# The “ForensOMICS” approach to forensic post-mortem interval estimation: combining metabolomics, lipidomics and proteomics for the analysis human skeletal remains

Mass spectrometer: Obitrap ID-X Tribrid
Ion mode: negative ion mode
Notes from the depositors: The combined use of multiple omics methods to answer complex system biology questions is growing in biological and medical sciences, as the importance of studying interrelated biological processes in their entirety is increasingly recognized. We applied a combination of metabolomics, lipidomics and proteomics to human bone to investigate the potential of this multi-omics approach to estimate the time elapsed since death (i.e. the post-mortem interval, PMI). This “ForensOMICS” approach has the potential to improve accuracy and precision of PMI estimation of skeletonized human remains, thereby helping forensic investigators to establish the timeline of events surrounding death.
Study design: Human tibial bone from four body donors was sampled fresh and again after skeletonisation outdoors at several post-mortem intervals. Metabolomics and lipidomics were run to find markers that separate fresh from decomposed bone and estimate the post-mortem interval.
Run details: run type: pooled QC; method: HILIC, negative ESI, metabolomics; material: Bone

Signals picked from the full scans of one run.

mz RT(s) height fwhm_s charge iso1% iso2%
1033.712 495 1.4e5 32 - - -
416.282 495 8.1e4 80 - - -
985.693 495 7.7e4 15 - - -
881.630 495 5.8e4 12 - - -
1007.589 495 4.8e4 6 1 65 -
793.597 496 1.1e5 5 1 54 -
743.601 496 7.0e4 5 - - -
901.637 496 6.7e4 14 - - -
907.722 496 5.3e4 15 - - -
600.510 496 5.0e4 14 - - -
1168.923 496 4.3e4 6 - - -
821.612 496 2.3e5 7 1 69 -
1095.880 497 1.7e5 5 1 66 -
956.704 497 1.2e5 32 - - -
821.567 497 1.1e5 5 1 62 -
893.563 497 1.0e5 5 1 50 -
967.567 497 9.4e4 5 1 72 40
948.657 497 7.6e4 5 - - -
740.601 497 6.4e4 9 1 53 -
598.539 497 5.4e4 5 - - -
889.551 497 4.5e4 3 1 74 -
899.580 498 2.3e5 6 - - -
845.628 498 1.8e5 7 1 60 57
843.593 498 1.4e5 6 1 43 -
689.392 498 8.3e4 53 - - -
861.579 498 6.0e4 7 1 62 -
550.526 498 5.2e4 14 - - -
991.630 498 1.8e5 6 1 47 -
1059.618 498 6.6e4 5 1 50 -
600.373 498 6.4e4 29 - - -
961.550 498 4.4e4 6 1 84 -
795.632 499 9.9e4 5 1 66 -
985.612 499 5.9e4 5 1 55 -
549.523 499 9.6e4 14 - - -
1122.898 500 1.3e5 5 - - -
1193.934 500 9.0e4 2 - - -
975.675 500 6.1e4 15 - - -
837.636 500 9.2e4 3 - - -
575.538 500 6.4e4 11 - - -
944.687 501 2.1e5 20 - - -
1017.756 501 1.1e5 9 1 73 32
769.615 501 1.0e5 5 1 49 43
953.727 501 4.7e4 4 - - -
982.721 502 2.4e5 27 - - -
1059.728 502 1.7e5 14 1 59 -
725.606 502 1.5e5 8 1 47 -
965.614 502 1.2e5 5 1 63 -
819.612 502 9.3e4 4 1 57 -
887.596 502 5.1e4 7 1 63 -
959.597 502 4.3e4 3 - - -
655.494 502 5.1e4 6 - - -
917.705 503 1.9e5 5 1 60 -
844.631 503 6.2e4 25 - - -
853.689 503 4.8e4 9 1 63 -
783.596 503 2.3e5 5 1 46 17
805.579 503 1.2e5 5 - - -
868.648 503 5.3e4 6 - - -
691.596 503 4.6e4 3 - - -
744.552 504 9.7e4 5 1 71 -
1029.720 504 9.6e4 33 - - -
694.597 504 5.7e4 6 - - -
1061.734 504 4.9e4 14 - - -
519.388 504 8.1e4 91 - - -
759.575 504 7.3e4 8 - - -
743.639 504 5.4e4 3 - - -
961.551 504 5.4e4 5 - - -
894.567 504 5.3e4 4 1 65 -
588.510 504 4.6e4 4 - - -
598.539 505 1.7e5 5 1 53 -
816.640 505 1.2e5 8 - - -
821.565 505 1.1e5 5 - - -
948.659 505 5.8e4 3 - - -
811.619 506 2.5e5 5 - - -
1095.880 506 1.7e5 5 1 68 42
1062.743 506 7.5e4 6 1 73 -
1167.920 506 6.7e4 5 1 78 -
799.584 506 2.4e5 6 - - -
967.568 506 1.0e5 5 1 69 -
893.564 506 9.2e4 5 - - -
682.511 506 7.0e4 12 1 46 -
568.528 506 6.6e4 5 - - -
847.665 506 5.5e4 6 - - -
889.551 506 5.2e4 5 - - -
494.359 507 1.7e5 179 - - -
1027.702 507 5.9e4 15 - - -
974.670 507 5.8e4 8 - - -
760.577 507 5.1e4 17 - - -
825.600 507 2.0e5 6 1 72 44
913.690 507 1.9e5 17 1 55 -
1005.719 507 1.4e5 58 - - -
847.579 507 9.1e4 12 1 52 -
919.586 507 8.8e4 6 1 75 -
993.583 507 8.5e4 6 1 61 -
903.604 507 5.9e4 7 1 75 -
915.566 507 5.4e4 5 - - -
851.622 508 1.4e5 8 1 68 -
1034.723 508 1.2e5 7 - - -
739.623 508 9.8e4 6 1 69 -
1046.713 508 6.4e4 29 - - -
757.559 508 5.9e4 8 - - -
673.392 508 5.6e4 30 1 41 -
1088.757 508 5.1e4 4 - - -
987.566 508 4.9e4 5 - - -
717.564 508 4.7e4 5 - - -
1121.895 508 1.6e5 6 - - -
445.258 508 1.5e5 71 1 24 -
1023.730 508 9.8e4 27 - - -
1123.899 508 5.4e4 11 - - -
841.650 508 5.3e4 5 1 77 -
911.678 509 1.1e5 25 - - -
733.551 509 7.2e4 12 - - -
653.581 509 5.5e4 4 - - -
594.545 510 2.4e5 5 1 49 -
681.508 510 1.4e5 12 - - -
1002.703 510 6.0e4 7 - - -
929.680 510 4.8e4 15 - - -
653.489 510 1.6e5 5 1 41 29
934.740 510 1.0e5 12 - - -
741.565 510 1.0e5 9 - - -
832.660 510 7.0e4 5 - - -
883.642 510 5.2e4 11 - - -
917.705 511 1.8e5 5 1 52 -
800.623 511 1.7e5 5 1 58 -
839.621 511 1.4e5 13 - - -
674.462 511 1.3e5 4 1 44 -
834.649 511 1.1e5 6 - - -
663.518 511 8.2e4 3 - - -
977.687 511 7.7e4 33 1 77 -
644.379 511 5.9e4 26 - - -
649.550 511 2.1e5 5 1 39 -
912.680 511 8.3e4 13 - - -
942.713 511 5.8e4 20 - - -
933.736 512 1.6e5 28 - - -
953.683 512 9.0e4 26 - - -
452.311 512 5.6e4 29 - - -
943.721 513 1.2e5 6 1 56 -
707.525 513 1.1e5 5 1 66 30
564.532 513 8.3e4 6 1 41 -
704.545 513 6.3e4 10 - - -
676.517 513 6.2e4 4 - - -
623.517 513 5.1e4 3 - - -
732.552 513 4.5e4 4 - - -
927.605 513 4.4e4 17 - - -
859.622 513 2.2e5 6 1 32 -
960.756 513 1.0e5 8 - - -
852.655 513 1.0e5 6 1 60 -
1011.707 513 5.9e4 33 1 69 -
654.566 513 4.9e4 4 1 45 -
925.653 514 6.4e4 8 1 44 -
931.680 514 4.6e4 13 - - -
672.576 514 1.0e5 5 - - -
742.568 514 6.8e4 8 - - -
508.874 514 4.4e4 26 - - -
1007.735 515 2.4e5 28 1 63 -
875.682 515 2.4e5 6 1 57 -
685.422 515 1.2e5 91 - - -
1021.714 515 1.0e5 51 - - -
826.639 515 9.0e4 5 - - -
840.625 515 8.2e4 12 - - -
881.627 515 5.1e4 12 - - -
882.630 515 4.9e4 20 - - -
1101.699 515 4.9e4 16 - - -
911.644 515 1.9e5 5 1 46 -
1030.724 515 7.0e4 37 - - -
915.688 515 6.0e4 8 - - -
979.627 515 5.4e4 5 - - -
957.641 515 4.6e4 4 - - -
1003.705 516 1.2e5 30 - - -
849.669 516 5.1e4 4 - - -
686.592 516 4.9e4 5 - - -
1178.774 517 2.3e5 5 1 62 29
957.710 517 1.6e5 11 1 54 28
653.546 517 1.2e5 5 1 32 -
1022.719 517 8.6e4 27 - - -
746.591 517 4.4e4 11 - - -
1035.727 517 1.4e5 10 1 61 -
751.606 517 1.2e5 6 1 51 -
895.683 517 1.2e5 18 - - -
811.568 517 5.9e4 11 - - -
1103.712 517 4.6e4 11 - - -
626.526 518 2.4e5 5 - - -
1047.730 518 1.1e5 33 1 61 -
652.543 518 9.0e4 8 - - -
645.617 518 6.8e4 5 - - -
749.592 518 6.4e4 8 - - -
1031.688 518 4.9e4 9 - - -
632.487 518 1.8e5 5 1 42 -
356.279 518 1.5e5 5 1 23 -
1018.721 518 1.2e5 14 - - -
903.652 518 4.6e4 16 - - -
962.696 519 2.1e5 21 - - -
803.637 519 1.8e5 6 1 59 -
885.628 519 1.8e5 5 1 47 -
1152.758 520 2.4e5 5 1 63 -
829.690 520 1.3e5 11 1 65 22
917.669 520 1.0e5 15 - - -
1004.708 520 9.2e4 30 - - -
737.591 520 7.8e4 6 1 43 -
953.613 520 6.1e4 5 - - -
678.557 521 8.0e4 7 1 62 -
1006.723 521 1.3e5 27 - - -
759.521 521 1.3e5 35 - - -
1013.724 521 1.2e5 49 - - -
869.670 521 7.9e4 8 - - -
1154.764 521 7.0e4 5 - - -
670.596 521 6.9e4 5 - - -
959.752 522 1.5e5 8 - - -
706.574 522 1.4e5 5 1 51 49
784.585 522 9.1e4 5 1 58 -
1032.739 522 6.8e4 47 - - -
813.598 522 6.4e4 5 1 51 -
770.567 522 5.1e4 4 - - -
720.568 522 5.0e4 21 - - -
792.608 522 1.4e5 6 - - -
699.612 523 1.3e5 4 1 41 -
760.615 523 4.3e4 15 - - -
1043.733 524 1.4e5 9 1 60 29
739.622 524 1.1e5 5 1 50 -
911.642 524 8.4e4 5 - - -
1049.744 524 6.4e4 25 - - -
925.695 524 7.1e4 10 1 66 -
1057.711 524 5.1e4 19 1 73 -
591.533 525 1.5e5 5 1 46 -
637.537 525 4.9e4 3 - - -
1018.765 525 4.5e4 6 - - -
374.905 525 6.3e4 25 - - -
565.518 526 1.3e5 5 1 48 -
1031.735 526 1.1e5 34 - - -
698.584 526 1.1e5 5 1 52 33
520.908 526 1.1e5 29 - - -
614.526 526 6.3e4 3 - - -
430.926 526 5.3e4 32 - - -
911.717 526 4.5e4 11 - - -
624.555 527 1.6e5 5 1 46 -
935.752 527 1.1e5 8 1 58 -
867.638 527 7.5e4 14 - - -
1041.716 527 6.6e4 9 - - -
954.729 527 5.1e4 19 - - -
680.542 527 7.3e4 4 - - -
1050.748 527 5.8e4 22 - - -
751.408 527 5.7e4 24 - - -
695.580 527 5.4e4 4 - - -
927.708 527 4.6e4 16 1 71 -
650.865 527 4.4e4 25 - - -
602.526 528 2.4e5 5 1 38 33
713.413 528 9.1e4 98 - - -
629.545 528 8.4e4 4 1 45 -
725.605 528 6.0e4 6 1 60 -
682.596 528 2.0e5 6 1 42 -
872.678 528 9.7e4 5 1 47 -
877.551 528 6.2e4 26 - - -
980.748 528 5.7e4 18 - - -
883.597 528 4.7e4 26 1 71 -
1042.722 528 4.7e4 4 - - -
961.766 529 1.3e5 9 - - -
744.584 529 1.0e5 5 - - -
721.596 529 1.0e5 6 1 47 -
582.878 529 7.1e4 26 - - -
798.593 529 7.0e4 18 1 43 -
953.723 529 6.3e4 11 - - -
440.887 529 4.8e4 30 - - -
885.643 529 4.7e4 5 - - -
751.606 530 1.1e5 6 1 48 -
599.526 530 1.1e5 5 1 38 50
763.604 530 9.0e4 5 - - -
588.895 530 6.6e4 16 - - -
442.892 530 5.7e4 27 - - -
626.545 530 5.3e4 3 - - -
868.637 530 4.5e4 16 - - -
1084.708 530 2.1e5 5 1 65 27
970.704 530 1.4e5 22 - - -
875.659 530 1.2e5 13 1 69 -
672.567 530 5.5e4 6 1 60 -
510.879 530 4.6e4 28 - - -
384.933 531 1.8e5 29 - - -
446.904 531 1.6e5 29 - - -
754.547 531 1.3e5 37 - - -
797.592 531 1.1e5 58 - - -
846.665 531 9.6e4 6 1 75 -
656.581 531 6.7e4 6 1 53 -
878.553 531 6.2e4 15 - - -
1152.695 531 6.1e4 5 1 72 -
1033.750 532 8.3e4 21 - - -
903.689 532 8.0e4 19 1 84 -
819.659 532 5.3e4 10 - - -
368.888 532 4.9e4 29 - - -
845.672 532 4.9e4 4 - - -
1058.694 533 1.9e5 5 1 60 21
452.921 533 1.7e5 26 - - -
514.891 533 1.1e5 29 - - -
1126.680 533 7.0e4 4 1 52 -
814.638 533 6.3e4 5 - - -
985.689 533 4.7e4 16 - - -
1035.769 533 4.3e4 6 - - -
980.680 533 6.8e4 5 - - -
995.713 534 1.0e5 10 1 74 -
979.762 534 9.2e4 17 - - -
641.545 534 4.4e4 2 - - -
791.604 534 9.9e4 24 - - -
614.526 534 9.4e4 4 1 41 28
844.631 534 7.9e4 9 - - -
668.581 534 5.5e4 5 - - -
687.429 534 4.6e4 21 - - -
545.313 534 4.5e4 81 - - -
937.733 535 1.2e5 14 - - -
686.591 535 4.9e4 5 - - -
858.576 536 7.7e4 9 1 44 -
1129.620 536 6.9e4 5 1 62 -
1039.639 536 4.7e4 5 1 72 52
1051.604 536 4.4e4 7 - - -
987.628 537 2.4e5 6 1 54 23
909.637 537 9.9e4 5 1 51 -
938.736 537 7.2e4 16 - - -
1123.603 537 6.8e4 6 1 51 -
636.555 537 6.4e4 4 - - -
858.772 537 5.5e4 3 - - -
1005.601 537 4.9e4 5 - - -
915.629 537 1.9e5 5 1 58 40
676.586 537 1.9e5 7 1 57 -
1061.633 537 1.7e5 6 1 59 21
1055.615 537 1.0e5 6 1 76 25
983.616 537 9.7e4 5 1 62 43
874.662 537 7.7e4 5 - - -
972.658 538 1.5e5 13 - - -
511.174 538 7.4e4 11 1 27 -
774.484 538 1.9e5 94 - - -
612.555 538 1.5e5 5 - - -
761.569 538 1.1e5 5 1 57 -
863.767 538 1.1e5 5 1 73 -
929.704 538 1.0e5 22 1 73 -
1019.773 538 9.0e4 10 1 60 -
931.615 538 7.4e4 26 - - -
962.771 539 9.1e4 7 - - -
870.665 539 8.3e4 5 1 67 -
833.613 539 6.4e4 6 - - -
834.615 539 6.0e4 6 - - -
832.451 539 5.2e4 9 - - -
811.628 539 1.9e5 4 1 54 -
650.570 539 1.3e5 6 1 43 -
883.621 539 4.4e4 3 - - -
961.613 540 1.9e5 4 1 48 19
889.615 540 1.7e5 5 1 37 43
883.687 540 1.6e5 5 1 50 -
945.639 540 9.3e4 6 1 68 -
1166.773 540 7.8e4 4 1 70 -
842.641 540 6.5e4 5 - - -
779.630 540 4.5e4 5 - - -
932.615 540 4.4e4 16 - - -
771.632 541 2.4e5 5 1 50 19
1035.618 541 1.3e5 6 1 52 30
769.621 541 8.9e4 7 1 60 -
973.662 541 8.7e4 24 - - -
1029.600 541 7.8e4 4 1 53 -
957.601 541 5.9e4 5 - - -
1103.605 541 5.5e4 6 1 52 -
859.625 542 1.7e5 6 1 74 23
958.719 542 8.0e4 16 - - -
746.520 542 5.1e4 6 - - -
893.668 542 1.2e5 7 - - -
863.657 542 8.2e4 6 1 63 -
577.554 542 5.8e4 12 1 46 -
827.616 542 4.9e4 7 1 62 -
551.539 544 9.0e4 6 1 32 -
684.612 544 6.4e4 5 1 50 -
897.696 544 6.2e4 26 - - -
1005.762 544 5.4e4 3 - - -
915.698 544 5.1e4 16 - - -
1009.751 545 2.1e5 21 1 72 38
1015.740 545 2.1e5 41 - - -
984.735 545 1.9e5 18 - - -
840.563 545 1.1e5 65 - - -
700.607 545 8.2e4 4 - - -
720.589 545 8.0e4 3 1 68 52
959.712 545 7.1e4 13 1 71 -
759.613 545 6.6e4 9 1 68 -
1044.699 545 6.2e4 13 1 74 43
853.637 545 5.5e4 15 - - -
629.489 545 5.0e4 5 - - -
970.747 545 1.3e5 16 - - -
930.613 545 1.1e5 41 - - -
1087.724 545 8.6e4 7 1 68 -
775.485 545 8.2e4 78 - - -
1009.704 545 5.4e4 13 1 51 70
655.505 546 1.8e5 6 1 57 43
665.534 546 1.5e5 5 1 50 -
683.526 546 1.2e5 5 1 44 -
639.518 546 8.6e4 4 - - -
841.637 547 1.2e5 5 - - -
1047.754 547 1.0e5 6 - - -
719.566 547 9.5e4 73 - - -
841.563 547 7.3e4 68 - - -
1041.756 547 6.5e4 17 1 69 -
682.526 547 6.0e4 5 - - -
884.601 547 5.5e4 9 - - -
974.663 547 5.0e4 25 - - -
489.285 547 4.7e4 33 - - -
709.541 547 1.6e5 6 1 44 -
896.687 547 8.1e4 12 - - -
1061.743 548 1.9e5 17 1 63 25
985.735 548 1.1e5 14 1 65 -
